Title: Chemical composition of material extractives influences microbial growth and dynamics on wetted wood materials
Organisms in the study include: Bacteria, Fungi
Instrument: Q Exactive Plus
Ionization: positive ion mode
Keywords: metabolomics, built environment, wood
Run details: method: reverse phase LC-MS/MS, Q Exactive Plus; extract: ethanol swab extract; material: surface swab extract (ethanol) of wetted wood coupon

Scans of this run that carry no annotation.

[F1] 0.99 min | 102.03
56.9650 950, 60.9578 54, 61.0074 298, 70.0126 319, 70.9804 40, 79.0178 113, 84.9596 999

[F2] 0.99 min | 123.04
56.9650 414, 61.0074 999, 68.9821 52, 70.0125 916, 70.9804 26, 77.0202 64, 79.0177 248, 82.0136 57, 86.0255 37, 86.9926 51

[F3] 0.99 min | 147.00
68.9822 168, 78.9969 85, 82.0137 307, 84.0807 329, 84.9438 104, 84.9596 327, 86.9558 124, 86.9927 136, 88.9525 980, 100.9388 116, 105.9537 130, 110.0086 999, 111.0095 307, 112.0061 315, 128.0192 276, 129.0202 118, 130.0078 159, 130.0862 180

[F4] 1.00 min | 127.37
56.9650 100, 68.9822 751, 73.0121 69, 75.0095 42, 80.9927 52, 81.0698 46, 82.0136 999, 84.9596 140, 85.9628 65, 86.9556 44, 86.9927 258, 87.0278 56, 91.0228 99, 96.0332 135, 100.0240 133, 100.9910 82, 105.0383 105, 110.0086 860

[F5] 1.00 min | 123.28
56.9650 453, 61.0074 983, 68.9821 60, 70.0125 999, 70.9804 26, 77.0203 66, 79.0177 285, 82.0136 73, 86.0255 39, 86.9926 60

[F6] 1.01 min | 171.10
71.9518 31, 84.9595 999, 88.9524 318, 107.9597 60, 108.9609 54, 109.9585 263, 111.0095 44, 112.0061 137, 125.9861 61, 130.0166 22, 130.9662 54, 131.0189 21, 153.9482 62, 171.0989 115

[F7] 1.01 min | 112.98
56.9651 464, 60.9579 266, 61.0075 152, 63.0039 216, 67.0542 118, 69.0697 31, 70.0126 221, 70.9416 30, 71.9403 213, 71.9518 98, 72.0091 332, 72.9371 999, 73.0122 42, 79.0176 119, 79.0541 106, 81.0144 178, 82.0174 37, 84.9597 275

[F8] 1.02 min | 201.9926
56.9650 78, 60.9865 58, 78.9969 281, 84.9596 801, 97.0075 53, 99.9691 92, 101.9497 174, 102.0129 114, 113.9637 153, 115.0066 226, 130.0077 999, 133.0167 81, 137.9639 81, 141.9584 82, 148.0188 53, 161.0118 747, 162.9493 94, 175.0809 81

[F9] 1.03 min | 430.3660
59.0276 28, 98.9841 162, 128.0665 30, 164.8247 33, 186.9228 74, 214.9173 999, 218.9104 74, 226.2523 39, 228.8576 34, 232.9283 153

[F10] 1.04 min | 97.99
56.9651 999, 61.0074 34, 70.0126 60, 70.9804 48, 72.9371 124, 77.9988 44, 79.0178 27, 81.0446 21, 82.0287 158, 87.0039 47, 90.9476 38

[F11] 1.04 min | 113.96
53.0186 59, 56.9650 163, 60.9577 62, 62.0240 225, 67.0541 75, 69.0700 205, 70.0126 117, 71.0291 240, 71.9401 68, 72.0090 36, 72.9371 999, 73.0647 36, 79.0542 172, 82.0136 284, 84.9598 116, 96.0806 144, 97.0648 76, 113.9635 132

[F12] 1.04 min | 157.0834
54.9470 19, 56.9650 333, 69.0698 22, 70.9418 21, 74.9372 13, 78.9969 116, 82.0138 12, 84.9596 23, 95.9733 79, 97.9908 52, 98.9752 66, 106.9918 112, 110.0710 79, 111.9680 146, 113.9639 15, 115.9638 64, 121.9841 17, 157.0833 999

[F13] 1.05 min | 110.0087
56.9650 805, 61.0075 808, 70.0126 999, 70.9804 31, 72.9371 55, 77.0203 54, 77.9987 42, 79.0178 402, 86.0255 53, 87.0040 36, 88.0041 37, 88.0230 23

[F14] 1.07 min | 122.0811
56.9650 418, 61.0075 900, 68.9822 114, 70.0126 999, 70.9804 30, 77.0203 63, 79.0178 338, 82.0137 76, 84.9596 160, 85.9630 23, 86.0256 45, 86.9926 127, 104.0086 28, 104.0705 68, 122.0809 67

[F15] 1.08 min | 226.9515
84.9595 134, 90.9765 999, 96.9609 46, 98.9616 29, 98.9747 55, 99.9692 133, 100.9128 20, 114.9561 28, 115.9640 25, 117.9802 26, 128.9506 36, 143.9593 121, 145.0170 22, 145.9299 160, 145.9545 34, 163.9406 113, 190.9449 121

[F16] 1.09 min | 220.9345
78.9970 143, 84.9596 56, 90.9766 501, 102.0131 58, 121.9773 78, 130.0079 999, 131.0113 57, 139.9878 83, 148.0185 38, 150.9819 59, 162.9497 21

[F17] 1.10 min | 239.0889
52.0731 20, 59.0493 60, 76.9054 25, 84.9596 140, 90.9765 172, 105.0336 344, 128.8909 27, 163.0750 307, 198.9406 40, 216.9512 47, 239.0882 999

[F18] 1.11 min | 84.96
56.9651 999, 59.0478 34, 68.0495 188, 70.0651 38, 71.0739 35, 75.9317 35, 84.9597 649

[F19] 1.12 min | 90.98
56.9650 999, 61.0075 83, 62.0240 64, 70.0126 112, 70.9805 48, 71.0290 77, 72.0808 51, 72.9371 66, 79.0177 53, 82.0137 87

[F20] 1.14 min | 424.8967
90.9765 671, 220.9342 999, 288.9214 124

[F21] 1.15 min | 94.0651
53.0188 161, 56.9651 96, 58.9979 116, 62.0239 942, 63.0227 91, 67.0215 84, 67.0541 29, 69.0317 124, 71.0290 865, 72.0278 116, 75.0259 28, 78.0369 202, 82.0136 952, 83.0142 137, 84.0112 112, 84.9595 22, 94.0650 999

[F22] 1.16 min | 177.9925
55.9346 65, 72.9371 122, 78.9970 155, 84.9596 77, 89.9396 53, 96.9610 225, 97.9688 233, 106.0080 129, 113.9637 647, 117.9347 99, 118.0318 72, 118.0861 76, 128.9506 212, 135.9454 72, 141.9586 323, 149.0233 999, 150.0265 189, 159.9460 66

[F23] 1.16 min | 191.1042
59.0493 228, 84.9596 286, 102.0129 199, 105.9628 999, 110.0086 242, 120.0236 97, 125.9860 40, 128.0194 66, 149.0231 24, 149.9526 455, 154.9661 24, 174.0549 20, 191.1045 23

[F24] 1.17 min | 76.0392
56.9650 999, 57.0450 20, 57.5021 20, 58.0290 29, 58.0654 226, 58.2322 21, 59.0732 37, 70.9804 31, 76.0392 133

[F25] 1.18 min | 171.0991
69.0697 88, 72.9369 88, 78.9967 60, 84.9596 647, 88.9525 271, 89.9397 85, 107.9596 100, 108.9609 92, 109.9586 289, 112.0061 95, 112.9558 74, 112.9786 77, 128.9504 101, 129.9583 75, 130.0079 299, 130.9663 500, 153.9483 78, 171.0990 999

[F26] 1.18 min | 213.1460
70.0651 26, 77.0383 27, 84.9596 867, 88.9526 26, 93.0698 24, 94.9681 20, 97.1013 21, 107.0856 22, 113.9402 35, 125.9862 211, 126.9716 30, 141.0000 25, 154.9670 94, 177.1653 20, 186.1597 50, 187.2219 22, 213.1460 999

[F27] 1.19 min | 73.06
55.0543 68, 56.0497 999, 56.9650 29, 57.0337 47, 58.0298 27, 63.6555 28

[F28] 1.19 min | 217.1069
55.0543 22, 69.0700 128, 83.0489 198, 83.0851 22, 84.9593 27, 85.0643 30, 89.0593 65, 100.0753 32, 101.0595 116, 111.0439 480, 111.1164 61, 155.0701 999, 156.0734 67, 173.0807 730, 174.0836 26, 176.9845 26, 199.0964 30, 217.1059 862

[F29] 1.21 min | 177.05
55.9346 73, 70.9577 54, 78.9969 76, 89.9397 54, 96.9608 401, 97.9688 88, 106.9918 77, 107.9502 68, 113.9635 247, 114.9715 103, 117.9345 146, 118.0861 338, 128.9505 349, 135.9453 108, 141.9583 155, 149.0231 999, 150.0263 64, 158.9610 88

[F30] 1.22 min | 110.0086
56.9650 760, 61.0075 747, 67.0545 60, 68.9937 61, 70.0126 999, 72.9371 327, 77.0204 96, 77.9988 313, 78.9989 158, 79.0178 302, 82.0652 25, 82.9967 48, 83.0605 64, 87.0040 222, 88.0042 222, 90.9478 68, 93.0448 70, 98.9612 54

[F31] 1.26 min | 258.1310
69.0335 51, 76.0391 125, 85.0282 21, 111.0440 22, 147.0651 27, 155.0679 221, 171.0626 999, 258.1309 288

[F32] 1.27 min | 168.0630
84.9595 999, 85.9452 86, 93.0697 80, 105.9628 316, 107.0852 226, 108.9613 110, 109.0648 49, 109.1009 65, 110.0083 150, 111.0203 51, 113.9401 53, 123.1164 96, 126.9718 153, 141.0546 70, 149.9525 53, 150.0551 53, 151.1113 64, 168.0639 197

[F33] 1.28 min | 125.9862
67.0541 131, 67.9349 139, 69.0335 376, 78.9968 67, 79.0541 128, 80.9927 148, 81.0095 64, 81.0336 211, 81.0447 166, 81.0699 480, 84.9597 999, 85.9452 67, 89.9398 200, 97.0284 72, 108.0445 68, 108.9616 63, 109.0285 194, 109.1014 148

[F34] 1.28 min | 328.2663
75.0259 680, 79.8995 47, 93.0366 43, 98.9840 999, 115.9554 72, 130.0501 80, 145.9654 49, 148.0602 97, 191.0220 95, 192.0441 46, 196.0824 52, 206.9949 251, 208.9949 56, 232.0024 88, 237.0053 94, 237.0279 84, 268.0252 66, 286.2197 71

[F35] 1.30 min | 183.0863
56.9425 62, 57.0338 40, 61.0286 47, 69.0335 632, 72.9370 129, 81.0334 36, 83.0491 164, 85.0283 115, 87.0440 42, 97.9687 303, 99.0440 78, 104.1068 214, 111.0441 83, 113.9636 999, 127.9792 53, 129.0545 46, 141.9585 329, 147.0651 86

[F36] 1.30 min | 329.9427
50.9876 56, 54.9749 56, 69.0334 141, 75.0260 94, 76.0256 78, 85.0284 97, 91.0541 635, 97.0284 72, 98.9840 999, 110.0712 104, 127.0390 91, 130.0493 111, 148.0604 265, 149.0233 295, 156.0764 82, 184.0641 237, 191.0223 129, 294.9052 79

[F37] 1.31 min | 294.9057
52.9743 36, 69.0332 35, 85.0285 75, 111.0077 42, 115.0387 245, 129.0182 220, 157.0493 999, 158.0526 77, 173.9610 73, 174.9683 84, 174.9821 63, 187.0184 104, 203.0525 93, 205.0286 65, 236.1487 500, 253.0965 47, 276.8959 214, 294.9054 385

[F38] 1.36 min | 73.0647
50.0310 79, 55.0545 195, 55.8400 80, 56.0498 117, 73.0647 999

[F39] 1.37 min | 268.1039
85.0284 37, 98.9842 68, 115.9556 100, 131.0012 360, 133.9663 31, 136.0616 999, 145.9660 68, 149.0120 25, 163.9765 21, 177.0068 428, 177.0905 142, 177.9908 22, 194.9956 32, 195.1010 275, 206.9955 29, 208.0022 113

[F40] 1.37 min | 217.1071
69.0698 120, 83.0490 266, 85.0283 80, 89.0591 51, 101.0596 123, 111.0439 445, 111.1161 58, 131.0013 140, 153.1020 79, 155.0699 999, 156.0723 60, 158.0803 55, 162.0353 49, 171.1125 196, 173.0806 795, 174.0834 66, 199.0923 67, 217.1056 496

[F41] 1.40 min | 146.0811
82.0650 147, 84.0443 71, 100.0755 999, 101.0787 45, 128.0704 37, 130.0497 80, 146.0809 961

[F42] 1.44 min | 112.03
56.9650 254, 56.9994 169, 66.0044 671, 67.0542 84, 69.0697 28, 70.0124 29, 72.9369 31, 73.0120 31, 75.0096 999, 81.0095 27, 82.0175 73, 84.0149 395, 91.0227 53, 95.0488 28, 95.0852 31

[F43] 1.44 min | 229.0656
69.0333 109, 85.0283 156, 96.9609 39, 97.0282 57, 113.9637 55, 116.9631 40, 135.0232 165, 137.0193 118, 145.9299 35, 146.9740 35, 155.0297 61, 156.9588 116, 157.9669 44, 163.9404 58, 164.9846 68, 187.9770 355, 205.9883 39, 209.0598 999

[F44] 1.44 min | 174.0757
55.9344 23, 84.0443 41, 96.0146 23, 96.9607 93, 102.0148 22, 107.9502 22, 111.0200 63, 114.9713 35, 117.9346 52, 118.0859 22, 126.0254 27, 128.9505 115, 130.0494 25, 130.0860 29, 131.0013 145, 135.9452 37, 147.0302 26, 149.0230 999

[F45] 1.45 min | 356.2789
85.0284 33, 118.0776 180, 131.0016 40, 158.9965 42, 160.1243 33, 161.0957 999, 162.0996 41, 175.0591 136, 176.1192 303, 177.0908 433, 185.9615 41, 191.0226 142, 203.0521 31, 205.0683 48, 235.9971 197, 237.0041 152, 249.1845 944, 250.1883 103

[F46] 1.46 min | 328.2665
75.0259 908, 98.9839 999, 104.1066 70, 115.9554 149, 145.9661 73, 153.9714 65, 169.9657 68, 173.9610 61, 177.9916 90, 183.9820 91, 184.0631 428, 191.0225 72, 206.9943 282, 208.9958 225, 232.0019 304, 237.0045 64, 268.0226 287, 286.2185 82

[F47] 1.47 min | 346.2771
75.0260 999, 89.0415 25, 93.0365 94, 117.0728 153, 242.2301 56, 286.2192 584, 287.2222 72, 304.2296 300

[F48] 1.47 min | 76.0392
56.9649 55, 57.0336 140, 58.0290 498, 60.0444 58, 66.9087 21, 72.3243 21, 76.0393 999

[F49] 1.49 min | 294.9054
85.0283 33, 103.8574 24, 105.0182 29, 111.0075 29, 114.9474 27, 115.0389 266, 129.0182 223, 139.0026 35, 149.0236 31, 157.0495 999, 158.0531 59, 161.9530 27, 163.9760 53, 173.9847 39, 174.9928 47, 276.8960 108, 294.9060 141

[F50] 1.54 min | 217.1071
55.0542 44, 69.0698 124, 83.0490 214, 89.0593 55, 101.0595 127, 111.0439 527, 111.1166 75, 127.0748 44, 131.0012 242, 155.0700 999, 156.0733 65, 171.1123 115, 173.0806 819, 174.0835 55, 176.9720 108, 177.0065 99, 199.0947 72, 217.1060 563

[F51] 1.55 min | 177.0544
55.9346 44, 72.9370 30, 84.0443 40, 89.9396 29, 96.9607 139, 107.9501 31, 111.0201 27, 113.9635 74, 114.9714 44, 115.9790 89, 117.9347 73, 128.9505 132, 130.0499 28, 131.0013 154, 131.9740 97, 135.9452 45, 149.0230 999, 150.0263 62

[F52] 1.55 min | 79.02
60.0446 32, 61.0108 202, 62.0187 44, 62.9900 19, 63.9978 603, 79.0211 999

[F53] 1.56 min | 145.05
69.0335 63, 82.0650 152, 84.9595 88, 85.0283 119, 85.9454 22, 97.0283 33, 99.0439 27, 100.0756 999, 103.9555 82, 104.0086 37, 122.0190 34, 126.9719 22, 128.0709 39

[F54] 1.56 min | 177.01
55.9347 38, 84.0445 44, 89.9397 26, 96.9609 169, 107.9503 27, 111.0203 35, 113.9637 66, 114.9713 50, 115.9792 92, 117.9345 61, 128.9507 153, 131.0015 137, 131.9742 80, 135.9452 52, 149.0233 999, 150.0270 42, 158.9610 30, 159.9691 26

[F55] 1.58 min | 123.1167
55.9344 56, 56.9650 516, 61.0074 702, 64.9269 64, 67.0542 92, 69.0335 63, 70.0126 999, 75.0097 65, 79.0177 510, 79.0543 374, 80.0496 70, 81.0699 440, 82.0730 52, 95.0489 381, 95.0855 81, 96.0443 186, 113.9636 207, 123.1169 205

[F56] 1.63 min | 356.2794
85.0284 27, 97.0284 28, 115.9806 23, 118.0775 207, 133.0646 31, 159.0803 37, 160.1248 41, 161.0959 999, 175.0606 87, 175.1124 33, 176.1195 309, 177.0908 357, 178.0950 29, 206.9944 29, 230.0742 23, 249.1589 34, 249.1845 939, 250.1888 92

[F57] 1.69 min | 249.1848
84.0445 20, 117.0697 37, 118.0775 269, 126.0546 104, 131.0013 50, 133.0647 49, 138.0548 478, 144.0653 77, 158.0123 35, 160.1243 75, 161.0959 999, 162.0990 77, 176.1193 59, 177.0067 35, 186.0761 39

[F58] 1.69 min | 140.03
56.9648 69, 67.0540 67, 67.9347 46, 81.0696 76, 83.0490 65, 93.0697 52, 94.0285 56, 95.0854 218, 97.0646 59, 98.9612 323, 99.0550 47, 108.9613 74, 112.0391 999, 113.0424 54, 116.9721 120, 122.0235 497, 123.0267 24, 126.9728 101

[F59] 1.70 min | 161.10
72.9371 89, 75.0260 256, 84.9596 999, 92.0524 162, 97.9686 139, 98.9613 80, 99.9693 237, 101.0597 95, 113.9636 594, 114.9562 88, 114.9661 110, 115.9638 99, 117.0699 124, 117.9797 159, 118.0317 347, 125.9859 46, 133.0646 676, 143.0341 117

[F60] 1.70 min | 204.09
55.9345 91, 73.9447 87, 96.9609 189, 105.9345 52, 113.9636 115, 114.9715 92, 126.0548 189, 128.9504 235, 135.9453 141, 138.0548 999, 144.0657 249, 145.9294 567, 149.0232 584, 157.0496 88, 157.1335 79, 163.9399 536, 186.0759 88, 186.9562 83

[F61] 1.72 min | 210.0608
85.0283 81, 87.0439 63, 101.0233 81, 105.0333 235, 111.0075 222, 115.9557 78, 121.0648 44, 129.0182 999, 133.9651 58, 137.0596 41, 139.0026 634, 145.9665 48, 145.9899 65, 147.0288 64, 149.0596 486, 157.0132 257, 167.0702 46, 190.9869 83

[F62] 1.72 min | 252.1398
50.0225 48, 59.0493 135, 67.0541 80, 95.0490 67, 109.0483 54, 113.0595 136, 120.0568 999, 121.0604 99, 138.0543 63, 139.0582 107, 143.9509 61, 149.0230 699, 152.0470 77, 163.0756 100

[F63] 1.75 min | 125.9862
56.9649 173, 67.0541 165, 67.9348 211, 69.0333 222, 79.0541 338, 80.9925 223, 81.0332 219, 81.0698 665, 84.9596 999, 85.0647 86, 85.9453 202, 89.9399 411, 99.0030 89, 109.0283 197, 109.0646 199, 109.1011 287, 111.0203 147, 113.9636 178

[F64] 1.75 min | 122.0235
56.9649 406, 61.0074 826, 62.9290 64, 67.0542 55, 70.0125 999, 79.0178 373, 79.0540 363, 81.0698 277, 84.9594 170, 86.0255 49, 93.0697 61, 95.0491 311, 95.0854 72, 102.0384 38, 103.9553 47, 104.0086 199, 105.0329 57, 105.0696 224

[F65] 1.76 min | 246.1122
78.0178 51, 84.0447 58, 89.9399 68, 92.8632 64, 113.0344 649, 114.0379 74, 129.9949 80, 173.9839 74, 185.0835 61, 187.0966 139, 201.0319 138, 213.0788 130, 231.0891 389, 246.1129 999

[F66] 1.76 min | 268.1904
54.0710 59, 98.9839 289, 121.9464 69, 136.0617 100, 177.0902 713, 195.1011 999, 204.1507 74, 244.0055 70

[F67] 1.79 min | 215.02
77.0386 65, 95.0855 52, 101.0596 61, 109.1012 173, 113.9402 50, 116.0703 97, 127.1120 110, 127.9796 63, 129.9947 999, 131.9504 72, 136.9311 99, 145.9896 447, 154.9670 118, 173.9846 626, 194.0325 47, 215.0161 838

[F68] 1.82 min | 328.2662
60.9894 32, 75.0260 811, 93.0366 55, 97.0283 60, 98.9840 999, 113.9636 139, 117.0729 40, 147.0441 35, 158.9740 40, 159.1290 37, 174.9922 41, 181.9906 151, 197.9861 54, 211.1448 174, 286.2186 68, 287.9579 44, 293.0645 42, 297.2921 35

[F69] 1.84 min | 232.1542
72.0806 95, 82.0909 38, 85.0283 999, 92.9922 41, 113.9637 78, 115.9554 80, 137.0591 97, 166.9461 89, 173.0809 52, 191.9349 65, 194.9408 915, 232.1534 283

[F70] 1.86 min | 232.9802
63.8923 32, 83.0490 34, 85.0283 359, 111.0440 171, 113.9634 36, 138.0301 39, 141.1595 35, 147.9918 69, 155.0702 340, 156.9974 45, 166.9458 53, 173.0810 575, 176.9294 71, 186.0759 47, 190.9629 40, 194.9404 790, 204.9353 51, 217.1069 999

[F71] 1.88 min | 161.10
56.9423 105, 72.9370 132, 75.0259 264, 84.9596 999, 92.0525 191, 97.9686 153, 98.9611 293, 99.9691 397, 101.0594 137, 113.9635 731, 114.9561 112, 114.9647 147, 115.9637 169, 116.9715 130, 117.0697 201, 117.9794 217, 118.0316 314, 133.0645 722

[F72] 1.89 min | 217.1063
55.0542 24, 69.0698 59, 83.0490 115, 89.0594 27, 101.0597 50, 111.0439 272, 111.1165 28, 129.0695 19, 155.0700 517, 156.0734 23, 173.0806 447, 174.0838 26, 199.0966 35, 217.1049 999

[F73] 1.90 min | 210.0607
68.9970 51, 105.0333 55, 111.0076 374, 129.0181 999, 139.0025 650, 147.0289 135, 149.0595 132, 157.0130 180, 175.0238 48

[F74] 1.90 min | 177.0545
55.9346 43, 70.9579 29, 75.0259 26, 89.9395 23, 96.9609 162, 107.9503 29, 113.9636 73, 114.9713 37, 117.9347 72, 118.0314 28, 128.9505 159, 135.9451 39, 141.9583 31, 149.0231 999, 150.0266 60, 158.9608 28, 159.9453 42
